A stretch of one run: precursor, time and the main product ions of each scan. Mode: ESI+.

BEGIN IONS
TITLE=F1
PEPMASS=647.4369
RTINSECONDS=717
86.100 15
140.066 15
140.976 15
142.937 20
160.035 16
162.058 15
168.816 17
176.066 17
210.050 16
218.922 16
276.960 16
369.078 18
382.196 18
388.937 16
536.340 17
570.872 15
582.347 20
608.419 100
609.418 36
610.415 17
645.582 20
647.440 30
END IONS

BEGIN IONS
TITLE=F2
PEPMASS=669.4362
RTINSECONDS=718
147.123 16
158.966 39
165.075 14
216.921 15
266.941 15
282.281 14
298.025 15
309.139 13
311.294 17
324.914 14
337.975 15
342.761 16
418.252 13
474.469 15
485.387 15
509.428 14
557.413 16
639.759 17
641.389 16
654.957 15
667.352 14
669.438 100
END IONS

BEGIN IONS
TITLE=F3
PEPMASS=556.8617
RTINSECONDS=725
79.080 60
87.049 57
106.969 56
131.101 54
143.019 52
155.894 62
162.085 75
172.037 52
172.121 52
216.925 100
226.952 74
229.159 62
254.145 54
298.031 64
307.073 53
338.073 58
340.043 55
354.796 64
440.156 58
491.005 57
530.529 73
554.894 60
END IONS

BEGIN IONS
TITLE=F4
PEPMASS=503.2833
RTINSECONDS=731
128.958 11
134.018 16
134.998 10
151.163 14
162.048 18
175.037 12
184.888 18
185.891 15
210.061 14
219.246 18
251.009 14
305.106 11
341.199 10
343.049 11
373.159 13
401.245 15
457.274 58
484.224 12
500.358 11
501.344 18
501.433 11
503.283 100
END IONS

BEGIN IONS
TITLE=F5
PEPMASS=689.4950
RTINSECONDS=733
142.937 15
158.969 24
176.062 15
216.926 17
226.955 21
236.883 17
272.033 17
285.245 16
317.929 16
323.290 15
324.134 18
335.958 15
338.198 15
352.793 18
401.006 16
418.261 17
427.093 17
522.275 18
577.360 38
578.366 15
686.440 25
689.490 100
END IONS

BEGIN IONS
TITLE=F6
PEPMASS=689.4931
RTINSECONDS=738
123.042 9
128.993 9
130.157 12
148.949 10
163.003 10
172.999 10
200.948 10
216.923 35
226.947 16
348.978 10
474.953 10
485.036 12
487.929 9
497.279 12
500.934 10
523.163 10
533.659 9
577.364 30
578.372 11
654.412 11
686.442 10
689.493 100
END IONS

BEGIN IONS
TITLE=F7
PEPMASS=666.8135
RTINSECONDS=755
45.016 29
88.046 27
103.120 30
135.003 25
158.962 27
216.926 29
219.180 31
226.952 100
228.950 25
243.936 25
296.984 25
329.244 29
362.912 27
392.001 24
427.406 25
519.254 25
535.334 28
536.321 34
599.015 26
662.665 27
663.531 25
664.498 30
END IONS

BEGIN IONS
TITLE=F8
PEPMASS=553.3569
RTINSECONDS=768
107.967 12
133.089 15
158.962 11
216.925 26
226.954 38
243.944 11
300.964 11
311.301 11
314.892 13
355.195 21
363.197 12
375.163 11
418.201 17
421.239 12
452.036 11
511.387 21
530.334 18
530.838 15
550.529 12
550.634 100
551.546 11
551.639 49
END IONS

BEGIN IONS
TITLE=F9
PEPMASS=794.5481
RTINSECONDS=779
130.066 12
130.161 73
131.162 18
132.102 36
133.104 11
134.104 10
226.954 16
298.027 10
305.007 12
328.074 11
352.903 21
396.122 12
463.803 12
495.265 20
551.332 55
552.334 15
607.395 83
607.497 12
608.397 41
663.452 100
664.455 84
665.459 13
END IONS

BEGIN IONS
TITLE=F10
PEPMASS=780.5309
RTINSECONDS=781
105.072 12
116.066 7
116.110 9
118.087 16
120.080 7
122.099 11
123.087 7
302.829 8
337.961 7
424.095 8
445.055 8
495.260 32
495.323 10
551.331 67
552.326 11
553.335 7
607.390 58
608.395 43
663.452 100
663.583 8
664.456 32
665.458 8
END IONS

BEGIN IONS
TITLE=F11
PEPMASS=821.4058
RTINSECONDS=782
136.088 6
155.120 6
157.084 10
158.099 8
158.152 5
160.115 6
161.108 6
215.188 5
340.025 5
358.337 5
550.406 5
672.293 5
684.658 5
685.435 100
685.522 6
686.441 39
686.617 5
687.432 17
691.061 5
818.650 7
819.397 5
819.650 8
END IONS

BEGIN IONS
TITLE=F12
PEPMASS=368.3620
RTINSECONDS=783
133.995 12
162.018 15
240.957 14
283.022 16
311.026 11
311.132 16
320.090 11
324.268 24
325.266 7
368.362 100
END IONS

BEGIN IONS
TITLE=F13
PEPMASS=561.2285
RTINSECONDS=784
90.960 12
110.010 14
229.995 13
256.208 12
324.255 12
327.135 14
339.975 12
354.756 12
411.216 10
432.014 11
451.245 12
469.248 16
494.046 12
515.227 18
516.073 13
516.245 11
517.248 10
533.241 10
556.172 16
559.285 58
559.416 18
561.227 100
END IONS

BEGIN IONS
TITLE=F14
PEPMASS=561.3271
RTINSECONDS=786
105.067 10
158.968 10
196.984 7
216.059 7
218.921 7
310.317 7
355.132 11
456.197 6
458.273 5
469.312 9
469.347 8
491.383 5
491.502 4
513.050 7
515.324 11
528.739 5
555.579 4
558.027 7
558.427 9
559.384 23
559.502 5
561.326 100
END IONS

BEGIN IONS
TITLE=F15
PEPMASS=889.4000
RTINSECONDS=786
90.977 27
158.964 100
164.077 14
223.120 10
224.944 9
226.211 9
226.954 65
229.133 12
230.243 12
243.946 9
320.962 9
498.938 9
514.993 8
541.976 9
549.644 9
617.179 12
632.968 8
685.429 20
686.429 10
687.459 9
806.004 9
885.662 9
END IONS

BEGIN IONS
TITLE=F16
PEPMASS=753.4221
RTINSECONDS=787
87.045 13
88.112 11
90.094 17
90.972 11
115.077 19
135.000 13
328.018 9
400.942 9
413.090 9
551.321 13
591.569 10
607.395 19
608.394 19
609.396 11
617.512 13
663.455 14
664.453 17
685.436 100
686.440 43
687.436 13
688.435 9
704.435 10
END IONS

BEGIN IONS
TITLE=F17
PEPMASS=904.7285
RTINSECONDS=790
111.850 5
158.963 6
173.047 7
226.954 18
241.105 7
241.177 19
242.284 100
243.287 15
244.227 6
244.291 8
362.931 8
430.918 11
456.856 6
551.328 7
552.337 7
566.889 8
607.386 13
634.876 5
663.451 22
664.452 15
685.435 7
904.738 12
END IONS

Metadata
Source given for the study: Homo sapiens
MS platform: maXis
Preparation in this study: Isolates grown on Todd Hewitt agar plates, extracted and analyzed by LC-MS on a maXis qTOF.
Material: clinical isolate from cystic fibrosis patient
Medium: Todd Hewitt agar
Data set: CF Strains Todd Hewitt Agar
